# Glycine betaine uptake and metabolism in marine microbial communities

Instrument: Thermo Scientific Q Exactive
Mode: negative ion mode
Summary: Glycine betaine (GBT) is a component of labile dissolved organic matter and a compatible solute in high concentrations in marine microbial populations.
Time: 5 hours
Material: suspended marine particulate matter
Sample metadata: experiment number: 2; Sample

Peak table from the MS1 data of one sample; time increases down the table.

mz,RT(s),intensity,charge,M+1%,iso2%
246.9300,1177,1.8e5,-,-,-
228.9322,1178,8.0e4,-,-,-
135.0303,1179,1.7e5,-,-,-
188.0572,1179,1.5e5,-,-,-
112.0393,1179,1.3e5,-,-,-
60.8696,1180,7.2e5,-,-,-
123.0190,1180,2.1e5,-,-,-
107.0373,1180,1.2e5,-,-,-
133.9841,1181,1.6e5,-,-,-
196.0624,1181,1.3e5,-,-,-
203.0934,1181,1.2e5,-,-,-
104.0242,1182,1.7e5,-,-,-
184.0623,1182,1.6e5,-,-,-
129.0296,1182,1.5e5,-,-,-
191.0934,1182,1.5e5,-,-,-
218.0683,1182,1.1e5,-,-,-
72.9919,1183,1.4e5,-,-,-
76.0028,1184,3.1e5,-,-,-
228.0890,1184,2.6e5,-,-,-
135.0554,1184,1.9e5,-,-,-
120.0192,1184,1.9e5,-,-,-
214.9334,1184,1.7e5,-,-,-
151.0505,1184,1.2e5,-,-,-
176.0460,1184,1.2e5,-,-,-
161.0826,1184,1.2e5,-,-,-
183.0669,1184,1.1e5,-,-,-
198.9557,1185,1.2e5,-,-,-
94.0287,1186,1.7e5,-,-,-
178.0616,1186,1.5e5,-,-,-
185.0827,1186,1.4e5,-,-,-
98.0348,1186,1.2e5,-,-,-
160.0621,1186,9.2e4,-,-,-
100.0393,1187,1.9e5,-,-,-
253.9027,1187,1.8e5,-,-,-
88.0028,1187,1.5e5,-,-,-
232.9240,1187,1.5e5,-,-,-
61.0041,1188,2.5e5,-,-,-
227.9960,1188,2.0e5,-,-,-
108.0385,1189,1.9e5,-,-,-
135.9441,1190,1.3e5,-,-,-
134.9810,1190,1.2e5,-,-,-
61.0052,1191,2.0e5,-,-,-
210.0781,1191,1.9e5,-,-,-
61.0368,1191,1.8e5,-,-,-
127.0502,1191,1.4e5,-,-,-
133.0591,1191,1.3e5,-,-,-
60.8696,1192,7.7e5,-,-,-
107.0372,1192,9.7e4,-,-,-
265.9103,1193,1.9e5,-,-,-
249.9703,1194,1.2e5,-,-,-
138.0188,1195,1.6e5,-,-,-
105.9348,1195,1.3e5,-,-,-
172.9762,1195,3.0e5,-,-,-
60.8696,1198,6.2e5,-,-,-
227.9926,1199,2.2e5,-,-,-
198.9557,1199,1.5e5,-,-,-
214.9335,1199,1.0e5,-,-,-
132.9834,1200,4.2e5,-,-,-
128.0343,1200,1.3e5,-,-,-
61.0174,1201,5.3e5,-,-,-
256.9111,1201,1.8e5,-,-,-
123.0190,1202,1.8e5,-,-,-
171.1384,1202,1.6e5,-,-,-
174.0778,1202,1.2e5,-,-,-
138.0299,1203,2.0e5,-,-,-
204.0886,1203,1.8e5,-,-,-
127.0502,1203,1.7e5,-,-,-
191.0933,1203,1.7e5,-,-,-
129.0295,1203,1.4e5,-,-,-
135.0189,1203,1.2e5,-,-,-
135.9442,1203,1.0e5,-,-,-
135.0667,1203,9.4e4,-,-,-
123.9010,1204,1.5e5,-,-,-
151.0617,1204,1.4e5,-,-,-
116.0243,1205,2.9e5,-,-,-
216.0888,1205,2.8e5,-,-,-
60.9571,1205,2.5e5,-,-,-
89.0133,1205,2.0e5,-,-,-
183.0671,1205,1.9e5,-,-,-
164.0823,1205,1.9e5,-,-,-
190.9744,1205,1.8e5,-,-,-
210.0782,1205,1.7e5,-,-,-
161.0826,1205,1.6e5,-,-,-
119.0605,1205,1.4e5,-,-,-
226.0732,1205,1.4e5,-,-,-
200.0572,1205,1.3e5,-,-,-
156.0559,1205,1.3e5,-,-,-
158.0351,1205,1.2e5,-,-,-
142.0402,1205,1.2e5,-,-,-
203.0934,1205,1.1e5,-,-,-
147.0303,1205,1.1e5,-,-,-
133.9841,1205,1.0e5,-,-,-
171.0669,1206,7.7e5,-,-,-
157.0512,1206,7.5e5,-,-,-
159.0669,1206,6.5e5,-,-,-
121.0509,1206,6.5e5,-,-,-
108.0192,1206,6.3e5,-,-,-
175.0619,1206,6.3e5,-,-,-
133.0510,1206,5.5e5,-,-,-
121.0397,1206,4.7e5,-,-,-
